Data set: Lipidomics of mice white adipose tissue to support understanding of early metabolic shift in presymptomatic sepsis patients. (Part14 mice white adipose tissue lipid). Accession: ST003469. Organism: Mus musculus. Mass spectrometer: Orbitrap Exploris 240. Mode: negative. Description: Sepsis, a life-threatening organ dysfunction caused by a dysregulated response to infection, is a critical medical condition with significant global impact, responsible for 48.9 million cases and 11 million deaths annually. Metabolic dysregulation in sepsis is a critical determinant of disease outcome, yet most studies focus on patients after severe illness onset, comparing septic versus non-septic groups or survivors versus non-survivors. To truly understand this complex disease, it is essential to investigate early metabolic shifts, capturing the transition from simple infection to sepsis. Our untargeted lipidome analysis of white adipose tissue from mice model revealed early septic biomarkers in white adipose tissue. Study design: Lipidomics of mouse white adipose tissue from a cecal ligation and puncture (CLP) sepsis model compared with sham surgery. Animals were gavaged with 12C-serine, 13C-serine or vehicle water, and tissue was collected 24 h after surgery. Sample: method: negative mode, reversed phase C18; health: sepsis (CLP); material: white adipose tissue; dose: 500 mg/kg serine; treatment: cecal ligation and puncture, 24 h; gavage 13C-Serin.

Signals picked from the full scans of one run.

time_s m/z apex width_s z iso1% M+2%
36 204.974 2.2e5 9 - - -
37 221.025 2.9e5 9 - - -
37 252.997 1.2e5 8 - - -
38 291.886 4.1e5 5 - - -
38 293.882 2.8e5 5 - - -
38 282.989 2.8e5 6 - - -
38 207.976 1.6e5 10 - - -
38 337.890 1.4e5 5 - - -
38 311.943 1.1e5 5 - - -
38 301.914 3.0e5 5 - - -
38 228.960 2.9e5 7 - - -
38 327.862 2.2e5 5 - - -
38 493.242 2.1e5 14 1 37 -
38 373.935 1.5e5 5 - - -
38 300.999 1.4e5 5 - - -
38 388.910 1.4e5 4 - - -
38 431.985 1.4e5 5 - - -
38 327.932 1.1e5 5 - - -
38 489.829 1.1e5 8 - - -
38 303.911 1.0e5 5 - - -
39 339.956 7.5e5 5 1 23 14
39 282.010 6.3e5 5 1 13 -
39 535.996 4.9e5 5 1 45 25
39 385.961 4.8e5 5 1 21 -
39 225.008 3.1e5 5 - - -
39 342.992 2.5e5 5 1 26 -
39 421.956 2.3e5 3 - - -
39 253.015 2.0e5 5 - - -
39 230.957 1.7e5 4 - - -
39 349.917 1.7e5 6 - - -
39 265.974 1.6e5 5 - - -
39 241.039 1.6e5 4 - - -
39 322.941 1.5e5 4 - - -
39 297.022 1.3e5 5 - - -
39 352.933 1.2e5 5 - - -
39 398.939 1.0e5 5 - - -
39 387.000 1.0e5 4 - - -
39 242.176 9.9e4 5 - - -
39 403.032 9.9e4 3 - - -
40 459.998 7.7e5 4 1 37 22
40 283.006 5.7e5 5 - - -
40 254.937 3.0e5 5 - - -
40 225.025 2.5e5 5 - - -
40 255.945 2.1e5 6 - - -
40 355.047 1.8e5 4 - - -
40 325.017 1.6e5 5 - - -
40 297.939 1.6e5 5 - - -
40 431.045 1.6e5 3 - - -
40 355.009 1.4e5 3 - - -
40 419.977 1.3e5 4 - - -
40 312.912 1.2e5 5 - - -
40 287.910 1.2e5 4 - - -
40 264.966 1.2e5 4 - - -
40 359.945 1.0e5 5 - - -
40 369.897 2.3e5 5 - - -
40 290.906 2.0e5 5 - - -
40 327.015 1.5e5 5 - - -
40 307.968 1.0e5 4 - - -
40 319.080 1.0e5 5 - - -
41 357.966 1.0e5 5 - - -
43 401.950 2.1e5 3 - - -
43 230.766 1.9e5 47 - - -
43 426.952 1.7e5 3 - - -
43 411.979 1.4e5 3 - - -
43 443.917 1.0e5 4 - - -
44 302.961 6.2e5 4 - - -
44 439.922 4.8e5 3 1 25 68
44 234.761 2.3e5 52 - - -
44 451.949 2.2e5 6 - - -
44 304.958 1.6e5 3 - - -
44 479.944 1.3e5 6 - - -
44 461.019 1.2e5 5 - - -
44 420.250 4.8e5 3 - - -
44 684.034 3.2e5 3 - - -
44 323.969 2.8e5 5 - - -
44 267.002 1.9e5 4 - - -
44 325.967 1.8e5 3 - - -
44 351.034 1.5e5 3 - - -
44 269.000 1.2e5 3 - - -
45 574.038 8.1e5 3 1 46 101
45 538.061 7.2e5 3 - - -
45 297.107 5.8e5 3 - - -
45 540.059 4.9e5 3 - - -
45 358.026 4.3e5 5 - - -
45 374.244 4.1e5 3 1 28 -
45 371.041 3.6e5 6 - - -
45 570.846 2.9e5 9 - - -
45 427.989 2.5e5 6 - - -
45 373.044 2.1e5 3 - - -
45 465.982 1.9e5 5 - - -
45 339.992 1.9e5 5 - - -
45 211.134 1.7e5 3 - - -
45 310.870 1.5e5 9 - - -
45 431.967 1.4e5 5 - - -
45 353.031 1.3e5 3 - - -
45 240.059 6.3e5 5 - - -
45 338.984 6.1e5 4 - - -
45 203.074 3.5e5 6 - - -
45 201.071 3.4e5 3 - - -
45 476.011 3.2e5 5 - - -
